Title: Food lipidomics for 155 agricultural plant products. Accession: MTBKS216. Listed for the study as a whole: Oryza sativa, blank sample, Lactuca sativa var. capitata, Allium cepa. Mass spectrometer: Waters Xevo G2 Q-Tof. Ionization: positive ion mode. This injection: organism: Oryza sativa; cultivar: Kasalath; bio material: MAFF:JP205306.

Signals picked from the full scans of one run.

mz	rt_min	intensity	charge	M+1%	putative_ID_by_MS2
865.6620	8.09	6.2e3	1	54
914.7774	8.09	2.9e3	-	-
948.7813	8.09	2.1e3	-	-
875.7047	8.16	9.9e3	1	67
891.6790	8.16	5.0e3	1	57
768.7045	8.16	3.6e3	1	47
392.2866	8.16	2.1e3	-	-
806.7221	8.16	2.0e3	1	61
986.8313	8.18	2.1e3	1	51
870.7487	8.21	4.0e5	1	61	C55H100NO6+
911.7756	8.21	1.9e4	1	60
896.7643	8.25	2.2e6	1	60	TG 54:6, C57H98O6 [M+NH4]+
937.7907	8.25	6.2e4	1	65	C59H105N2O6+
897.6665	8.25	2.4e4	-	-
901.7208	8.25	1.1e4	1	61
897.0908	8.25	8.6e3	-	-
924.7942	8.25	6.5e3	1	76
917.6963	8.25	4.9e3	-	-
794.7147	8.25	4.3e3	1	59
966.8070	8.25	4.2e3	1	84
1026.8609	8.25	3.1e3	-	-
832.7335	8.28	1.5e4	-	-
910.7757	8.28	6.2e3	-	-
952.8086	8.28	2.9e3	-	-
944.8152	8.28	2.2e3	1	40
859.7210	8.31	4.6e3	-	-
820.7340	8.35	2.3e5	1	57	TG 48:2, C51H94O6 [M+NH4]+
858.7502	8.35	2.6e4	1	55	C54H100NO6+
861.7626	8.35	1.3e4	1	73
890.7704	8.35	3.0e3	-	-
885.7684	8.37	6.4e3	-	-
920.8244	8.37	2.7e3	-	-
846.7495	8.40	3.0e5	1	58	TG 50:3, C53H96O6 [M+NH4]+
887.7783	8.40	1.6e4	1	70	C55H103N2O6+
851.7073	8.40	1.1e4	-	-
962.8334	8.40	2.3e3	-	-
808.7473	8.43	2.7e3	-	-
886.7830	8.47	6.2e3	-	-
893.6928	8.47	4.5e3	-	-
929.8147	8.47	2.0e3	1	35
872.7675	8.50	3.7e6	1	61
913.7939	8.50	7.9e4	1	66
874.1144	8.50	4.9e4	-	-
988.8543	8.50	6.3e3	-	-
943.8117	8.50	4.4e3	-	-
872.5306	8.53	6.6e3	-	-
898.7829	8.57	3.2e6	1	62	TG 54:5, C57H100O6 [M+NH4]+
899.6723	8.57	4.2e4	-	-
900.6621	8.57	1.7e4	-	-
989.6532	8.57	4.3e3	1	52
808.7307	8.57	1.9e3	-	-
939.8098	8.60	7.1e4	1	62	C59H107N2O6+
834.7497	8.60	1.1e4	1	70
912.7973	8.60	5.7e3	-	-
968.8234	8.60	4.0e3	1	87
927.8043	8.60	2.9e3	1	78
860.7681	8.64	2.6e4	1	64	TG 51:3, C54H98O6 [M+NH4]+
796.7357	8.64	1.5e4	1	44	C49H98NO6+
822.7525	8.67	9.8e4	1	55	TG 48:1, C51H96O6 [M+NH4]+
924.7995	8.67	1.2e4	-	-
886.7831	8.71	2.3e4	1	57	TG 53:4, C56H100O6 [M+NH4]+
863.7807	8.71	6.5e3	-	-
848.7674	8.78	2.8e6	1	56	TG 50:2, C53H98O6 [M+NH4]+
889.7941	8.78	6.7e4	1	62	C55H105N2O6+
964.8500	8.78	6.3e3	1	60
978.8718	8.78	4.0e3	1	64
575.5020	8.81	2.9e3	-	-
874.7835	8.85	4.1e6	1	62
915.8104	8.85	7.1e4	1	68	C57H107N2O6+
944.8172	8.85	4.0e3	-	-
879.7787	8.88	6.7e3	-	-
601.5181	8.88	2.6e3	1	37
931.8425	8.88	1.8e3	-	-
900.7994	8.92	3.5e6	1	62
901.9471	8.92	2.2e4	-	-
901.1294	8.92	2.2e4	-	-
836.7696	8.92	3.7e3	1	58
991.6770	8.92	3.7e3	1	75
945.8407	8.92	2.5e3	-	-
990.6718	8.92	2.3e3	-	-
941.8256	8.96	7.0e4	1	66
900.6917	8.96	3.7e4	-	-
1016.8791	8.96	6.0e3	1	64
914.8132	8.96	5.3e3	-	-
970.8453	8.96	3.3e3	1	92
1031.8917	8.96	2.7e3	-	-
905.8414	8.96	2.3e3	-	-
926.8153	9.02	1.1e5	1	66	C59H108NO6+
862.7820	9.02	3.0e4	1	55	C54H104NO6+
391.2834	9.02	5.6e3	1	27
967.8416	9.02	3.9e3	1	77
888.7978	9.06	2.8e4	1	66	TG 53:3, C56H102O6 [M+NH4]+
824.7676	9.09	1.9e5	1	56
865.7983	9.09	1.1e4	-	-
871.7157	9.09	3.3e3	-	-
850.7830	9.13	1.9e6	1	56
891.8093	9.13	4.9e4	1	72
966.8643	9.13	4.8e3	-	-
851.9244	9.13	3.5e3	-	-
876.7988	9.20	3.5e6	1	60	TG 52:2, C55H102O6 [M+NH4]+
917.8248	9.20	6.8e4	1	66	C57H109N2O6+
877.1781	9.20	3.9e4	-	-
879.1316	9.20	1.8e4	-	-
1006.9014	9.20	4.4e3	-	-
577.5219	9.20	4.2e3	-	-
881.7541	9.20	3.5e3	1	72
967.6621	9.20	3.2e3	-	-
965.6688	9.20	2.6e3	-	-
992.8707	9.23	4.7e3	-	-
993.8883	9.23	3.1e3	-	-
902.6964	9.26	4.0e4	1	79
903.4663	9.26	3.2e3	-	-
603.5303	9.26	3.2e3	-	-
604.5368	9.26	2.4e3	-	-
902.8136	9.30	2.8e6	1	60	TG 54:3, C57H104O6 [M+NH4]+
943.8405	9.30	5.8e4	1	70	C59H111N2O6+
903.9643	9.30	1.4e4	-	-
905.1727	9.30	1.3e4	-	-
902.6108	9.30	1.2e4	-	-
1018.8967	9.30	5.4e3	-	-
1032.9243	9.30	3.4e3	-	-
993.6872	9.30	2.7e3	-	-
692.6319	9.33	7.1e3	1	50
972.8573	9.33	4.4e3	1	84
907.7644	9.37	1.1e4	1	58
923.7470	9.37	4.0e3	1	41
864.7963	9.40	1.5e4	-	-	TG 51:1, C54H102O6 [M+NH4]+
923.7291	9.40	1.8e3	-	-
942.8479	9.43	2.1e3	-	-
928.8287	9.46	2.3e5	1	68	TG 56:4, C59H106O6 [M+NH4]+
890.8119	9.46	2.4e4	1	62	TG 53:2, C56H104O6 [M+NH4]+
969.8525	9.46	1.2e4	1	68	C61H113N2O6+
949.7598	9.46	3.4e3	-	-
933.7829	9.49	9.8e3	1	76
954.8452	9.49	7.7e3	1	91
680.6310	9.52	2.2e4	1	51
383.3672	9.52	4.5e3	-	-
392.2845	9.52	1.7e3	-	-
692.6305	9.57	1.3e4	1	44
706.6485	9.57	8.4e3	1	61
852.7976	9.60	7.1e4	1	59
916.8283	9.60	7.8e3	-	-
893.8264	9.60	5.1e3	-	-
883.7684	9.61	1.2e4	1	45
899.7439	9.61	4.3e3	-	-
878.8128	9.64	5.7e5	1	60	TG 52:1, C55H104O6 [M+NH4]+
919.8388	9.64	2.1e4	1	73	C57H111N2O6+
720.6624	9.64	4.2e3	1	52
948.8553	9.64	3.2e3	1	82
994.8978	9.64	3.0e3	-	-
1008.9060	9.64	2.1e3	-	-
423.3988	9.67	1.9e3	-	-
904.8284	9.70	8.3e5	1	59	TG 54:2, C57H106O6 [M+NH4]+
694.6465	9.70	3.5e4	1	52	C47H84NO2+
397.3827	9.70	7.0e3	1	24
1020.9074	9.70	3.7e3	-	-
942.8573	9.70	2.2e3	1	95
945.8553	9.74	2.5e4	1	72	C59H113N2O6+
904.7275	9.74	9.8e3	-	-
974.8647	9.74	3.9e3	1	67
904.9860	9.74	2.4e3	-	-
170.1269	9.74	2.2e3	-	-
909.7846	9.77	1.1e4	1	45
925.7595	9.77	3.6e3	1	65
228.2006	9.81	2.1e3	-	-
930.8443	9.84	3.2e5	1	63	C59H112NO6+
971.8706	9.84	1.3e4	1	79	C61H115N2O6+
944.8547	9.84	3.0e3	-	-
1046.9304	9.84	1.8e3	-	-
935.7978	9.87	1.2e4	1	60
951.7727	9.87	4.0e3	1	67
892.8282	9.91	4.5e3	1	81
251.1858	9.98	1.9e3	-	-
956.8595	9.99	7.7e4	1	67	TG 58:4, C61H110O6 [M+NH4]+
982.8729	9.99	3.9e3	1	74
997.8856	10.00	5.5e3	1	82
961.8163	10.00	5.1e3	1	76
977.7849	10.00	2.4e3	1	78
918.8433	10.02	1.1e4	1	59	TG 55:2, C58H108O6 [M+NH4]+
682.6466	10.02	5.6e3	1	61
383.3666	10.02	3.4e3	-	-
392.2862	10.02	2.2e3	-	-
427.3769	10.05	2.2e3	-	-
279.1596	10.05	2.2e3	-	-
944.8606	10.08	6.2e3	-	-
228.1965	10.08	2.2e3	-	-
880.8266	10.10	3.2e4	1	62	TG 52:0, C55H106O6 [M+NH4]+
921.8624	10.11	2.9e3	1	50
911.8000	10.13	9.7e3	1	57
927.7742	10.13	3.9e3	1	61
906.8432	10.15	2.5e5	1	63	TG 54:1, C57H108O6 [M+NH4]+
947.8706	10.15	1.1e4	1	75	C59H115N2O6+
1022.9264	10.15	2.7e3	-	-
977.8818	10.15	2.2e3	-	-
920.8621	10.15	2.0e3	-	-
982.8719	10.18	4.5e3	1	66
932.8590	10.20	3.6e5	1	65	TG 56:2, C59H110O6 [M+NH4]+
696.6625	10.20	7.0e3	1	63
1003.9070	10.20	2.1e3	-	-
1048.9504	10.20	1.9e3	1	67
